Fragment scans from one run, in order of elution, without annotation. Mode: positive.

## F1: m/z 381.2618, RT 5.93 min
(97.063,44)
(109.100,57)
(121.065,86)
(123.042,70)
(123.080,84)
(137.059,55)
(157.019,46)
(169.048,43)
(171.065,358)
(173.080,109)
(193.085,46)
(195.095,69)
(211.099,41)
(321.137,55)
(381.261,1000)

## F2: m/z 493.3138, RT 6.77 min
(97.065,56)
(99.044,56)
(123.042,169)
(137.057,136)
(137.098,108)
(139.005,75)
(181.086,118)
(193.087,93)
(197.078,188)
(209.075,107)
(223.060,98)
(237.111,75)
(253.103,70)
(271.112,97)
(279.116,58)
(433.292,56)
(491.232,73)
(491.335,107)
(493.312,1000)

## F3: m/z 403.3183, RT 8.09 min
(83.048,45)
(95.084,74)
(97.065,56)
(99.045,70)
(109.064,48)
(109.101,79)
(111.043,52)
(121.063,54)
(123.042,125)
(123.079,101)
(123.114,42)
(137.055,47)
(139.075,41)
(151.114,43)
(167.146,38)
(179.105,50)
(195.097,43)
(197.078,86)
(237.109,60)
(255.119,134)
(401.299,49)
(403.318,1000)

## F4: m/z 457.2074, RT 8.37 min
(113.059,63)
(123.041,211)
(123.081,112)
(123.115,59)
(137.058,121)
(138.064,70)
(165.051,73)
(179.069,83)
(181.084,153)
(193.084,64)
(195.100,78)
(197.079,91)
(207.100,55)
(209.080,153)
(237.110,79)
(251.125,58)
(255.119,146)
(267.120,89)
(269.138,63)
(325.167,70)
(455.238,59)
(455.334,1000)

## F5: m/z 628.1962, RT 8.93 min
(123.041,217)
(137.056,165)
(181.084,105)
(193.082,94)
(195.098,91)
(197.077,112)
(223.064,413)
(224.065,142)
(225.043,170)
(237.112,92)
(255.122,120)
(267.000,141)
(281.051,190)
(285.011,268)
(299.062,302)
(311.146,89)
(329.158,160)
(355.069,1000)
(356.070,317)
(357.069,180)
(359.026,164)
(371.102,160)

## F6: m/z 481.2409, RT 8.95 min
(97.065,363)
(109.100,613)
(123.041,1000)
(123.079,560)
(123.116,458)
(137.057,571)
(137.096,460)
(164.079,544)
(181.083,631)
(183.061,374)
(191.178,372)
(193.083,551)
(195.097,438)
(205.082,434)
(207.098,418)
(209.080,728)
(223.096,719)
(235.129,569)
(237.108,790)
(293.134,498)
(311.298,460)
(481.242,489)

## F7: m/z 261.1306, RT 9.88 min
(95.084,59)
(119.085,118)
(123.079,64)
(189.089,78)
(261.130,1000)

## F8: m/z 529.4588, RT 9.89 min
(121.063,42)
(123.041,149)
(123.081,49)
(137.058,71)
(165.052,38)
(179.068,57)
(181.083,85)
(195.100,50)
(197.079,113)
(209.078,84)
(211.095,53)
(223.095,61)
(237.110,39)
(251.124,41)
(253.102,42)
(255.119,60)
(267.120,56)
(281.135,38)
(325.167,39)
(527.390,52)
(527.442,184)
(529.458,1000)

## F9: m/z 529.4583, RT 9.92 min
(123.041,217)
(137.057,77)
(139.074,34)
(181.084,99)
(183.062,35)
(193.085,44)
(195.097,69)
(197.077,58)
(209.077,53)
(211.095,34)
(223.094,46)
(237.110,38)
(253.102,37)
(255.121,54)
(267.120,53)
(271.113,33)
(283.114,36)
(295.155,39)
(329.158,41)
(527.394,59)
(527.444,102)
(529.459,1000)

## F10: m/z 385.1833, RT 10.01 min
(97.064,126)
(121.062,251)
(121.101,122)
(123.042,828)
(123.082,177)
(125.022,128)
(137.058,190)
(179.104,191)
(181.084,496)
(183.063,705)
(197.079,300)
(197.116,144)
(209.077,166)
(221.116,124)
(223.096,152)
(235.131,122)
(237.112,192)
(253.103,148)
(253.142,113)
(255.120,1000)
(256.123,173)
(385.182,150)

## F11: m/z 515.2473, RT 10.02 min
(121.062,237)
(123.041,1000)
(137.057,460)
(179.069,196)
(181.082,690)
(193.084,244)
(195.100,267)
(197.077,458)
(209.079,327)
(211.092,244)
(221.116,184)
(237.109,295)
(251.128,184)
(253.103,211)
(255.120,485)
(256.261,193)
(267.119,332)
(271.115,221)
(295.153,225)
(311.144,205)
(325.162,182)
(513.267,224)

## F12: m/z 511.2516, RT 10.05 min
(123.042,1000)
(123.116,198)
(137.056,365)
(165.052,214)
(177.088,226)
(179.066,240)
(179.106,238)
(181.084,669)
(183.064,254)
(193.083,327)
(195.102,263)
(197.079,229)
(209.079,450)
(223.094,438)
(237.111,368)
(249.108,294)
(251.126,424)
(256.262,306)
(267.119,429)
(279.117,234)
(325.159,196)
(509.272,329)

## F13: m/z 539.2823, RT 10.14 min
(123.041,615)
(137.057,393)
(177.087,235)
(179.068,250)
(181.083,1000)
(193.084,326)
(195.100,290)
(197.077,341)
(209.080,334)
(223.094,347)
(237.108,432)
(251.127,312)
(253.105,195)
(256.268,260)
(265.106,196)
(267.124,199)
(282.278,324)
(293.173,197)
(295.150,500)
(311.294,294)
(537.291,276)
(537.342,535)

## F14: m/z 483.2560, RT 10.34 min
(121.062,214)
(123.042,1000)
(137.058,261)
(177.089,272)
(179.067,298)
(179.103,300)
(181.082,475)
(183.061,243)
(193.083,360)
(195.100,332)
(197.079,236)
(209.079,589)
(221.115,260)
(223.094,399)
(235.130,366)
(237.108,403)
(255.121,449)
(277.142,231)
(293.138,225)
(295.152,465)
(481.236,291)
(483.255,362)

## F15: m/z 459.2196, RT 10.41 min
(97.064,141)
(123.041,1000)
(123.081,133)
(137.056,437)
(138.064,135)
(139.074,135)
(165.051,146)
(179.067,309)
(181.083,381)
(183.061,388)
(193.083,238)
(195.101,253)
(197.078,547)
(209.080,171)
(237.109,195)
(253.105,151)
(255.119,528)
(269.138,219)
(325.163,169)
(329.157,169)
(457.242,240)
(457.336,146)

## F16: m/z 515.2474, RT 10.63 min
(121.063,193)
(123.042,1000)
(137.057,519)
(179.068,281)
(181.082,601)
(183.063,228)
(195.099,406)
(197.078,487)
(209.079,277)
(211.095,259)
(223.094,253)
(235.133,193)
(237.108,364)
(239.126,193)
(253.104,203)
(255.119,404)
(267.121,297)
(269.138,224)
(295.151,350)
(311.145,200)
(325.161,246)
(513.263,192)

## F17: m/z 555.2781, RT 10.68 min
(123.041,1000)
(137.056,428)
(177.086,247)
(179.067,324)
(181.083,643)
(193.083,360)
(195.098,416)
(197.079,317)
(209.078,380)
(221.115,243)
(223.092,269)
(235.131,278)
(237.111,419)
(253.105,295)
(255.117,404)
(277.144,230)
(281.136,234)
(295.151,351)
(311.146,281)
(552.633,312)
(553.287,249)
(555.281,262)

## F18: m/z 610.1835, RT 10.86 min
(73.047,81)
(147.066,88)
(149.045,177)
(167.055,96)
(221.084,285)
(222.085,65)
(239.094,303)
(240.096,69)
(266.999,227)
(281.050,206)
(282.052,57)
(285.010,312)
(286.010,79)
(299.062,294)
(300.063,80)
(344.977,61)
(355.069,1000)
(356.070,328)
(357.068,198)
(400.984,132)
(415.038,102)
(418.995,97)

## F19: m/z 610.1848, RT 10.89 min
(73.047,122)
(123.041,225)
(147.066,127)
(149.045,266)
(167.056,107)
(181.083,107)
(209.078,89)
(221.083,325)
(239.095,316)
(267.000,241)
(281.052,224)
(285.009,506)
(286.011,128)
(299.063,342)
(300.064,93)
(329.159,96)
(355.070,1000)
(356.071,348)
(357.067,228)
(400.984,149)
(415.038,101)
(418.994,134)

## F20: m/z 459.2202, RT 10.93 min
(121.062,190)
(123.041,1000)
(137.057,479)
(165.053,150)
(179.068,246)
(181.084,491)
(183.061,329)
(193.081,264)
(195.100,147)
(197.079,456)
(209.079,157)
(237.109,282)
(253.104,171)
(253.139,185)
(255.120,624)
(267.120,200)
(269.134,298)
(295.150,174)
(329.157,168)
(403.280,151)
(457.235,184)
(457.344,221)

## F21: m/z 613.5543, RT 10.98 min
(123.042,162)
(137.057,86)
(181.084,95)
(183.060,50)
(193.083,64)
(195.100,56)
(197.079,65)
(209.080,124)
(211.095,46)
(223.092,65)
(237.111,77)
(253.105,60)
(253.141,56)
(255.120,55)
(295.153,72)
(313.163,69)
(329.158,110)
(341.154,45)
(369.189,45)
(611.331,49)
(611.539,62)
(613.553,1000)

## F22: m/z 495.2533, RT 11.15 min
(123.041,1000)
(137.057,567)
(165.054,308)
(179.068,264)
(179.103,260)
(181.083,570)
(191.066,217)
(193.083,616)
(197.078,495)
(209.079,622)
(221.113,191)
(223.093,361)
(235.129,315)
(237.110,468)
(251.124,491)
(265.105,196)
(267.123,331)
(293.135,216)
(325.161,233)
(493.231,332)
(493.315,349)
(495.252,327)

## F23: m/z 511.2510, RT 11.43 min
(121.062,183)
(123.041,1000)
(137.058,275)
(179.067,229)
(179.102,199)
(181.083,527)
(183.062,167)
(193.083,347)
(195.100,200)
(197.080,191)
(209.077,479)
(223.094,214)
(235.129,219)
(237.109,439)
(251.087,203)
(251.124,437)
(265.102,177)
(267.119,351)
(271.113,179)
(283.265,244)
(509.241,197)
(511.252,319)

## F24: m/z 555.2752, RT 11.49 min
(123.042,1000)
(137.057,356)
(179.068,268)
(181.084,888)
(193.083,260)
(195.098,339)
(197.077,374)
(209.079,284)
(211.096,315)
(223.094,261)
(235.130,234)
(237.109,554)
(239.125,241)
(251.089,223)
(251.123,313)
(253.103,239)
(255.120,371)
(295.151,314)
(309.133,246)
(323.148,262)
(552.632,470)
(553.288,389)

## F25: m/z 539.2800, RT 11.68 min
(123.042,1000)
(137.057,297)
(179.068,217)
(181.083,547)
(193.083,265)
(195.099,371)
(197.078,184)
(209.079,276)
(221.117,223)
(223.094,269)
(235.130,316)
(237.111,425)
(251.126,193)
(253.104,260)
(255.122,268)
(277.140,184)
(293.139,174)
(295.150,284)
(309.168,181)
(537.266,265)
(537.326,246)
(539.288,192)

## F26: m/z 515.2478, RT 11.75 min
(123.041,1000)
(137.057,477)
(181.084,441)
(183.062,263)
(193.084,295)
(195.100,383)
(197.078,425)
(209.080,398)
(211.095,242)
(223.094,242)
(237.108,338)
(251.127,254)
(255.120,436)
(256.262,212)
(267.119,284)
(283.264,223)
(295.149,167)
(311.147,269)
(325.163,175)
(512.508,201)
(513.263,315)
(515.248,168)

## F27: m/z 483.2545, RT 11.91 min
(123.041,1000)
(137.057,577)
(164.080,229)
(179.066,319)
(181.084,892)
(183.061,249)
(193.083,425)
(195.099,239)
(197.079,321)
(209.078,752)
(221.116,373)
(223.094,586)
(235.130,322)
(237.111,761)
(251.125,391)
(253.140,278)
(255.119,483)
(293.175,282)
(295.151,432)
(351.177,274)
(481.244,308)
(483.255,386)

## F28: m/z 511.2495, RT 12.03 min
(121.063,195)
(123.042,1000)
(137.057,290)
(179.068,280)
(181.083,469)
(193.084,433)
(195.098,322)
(197.080,390)
(207.100,170)
(209.079,468)
(221.114,209)
(223.094,340)
(237.111,365)
(251.126,358)
(255.120,197)
(256.264,183)
(267.120,325)
(277.140,193)
(283.263,175)
(325.163,222)
(509.268,380)
(511.247,222)

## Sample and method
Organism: Mus musculus
Instrument: maXis
Preparation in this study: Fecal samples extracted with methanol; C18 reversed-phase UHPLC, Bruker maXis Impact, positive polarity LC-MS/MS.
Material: feces
Method: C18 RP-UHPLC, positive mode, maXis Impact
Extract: methanol
Data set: SEED Mouse Fecal
Tags: mouse, fecal, SEED
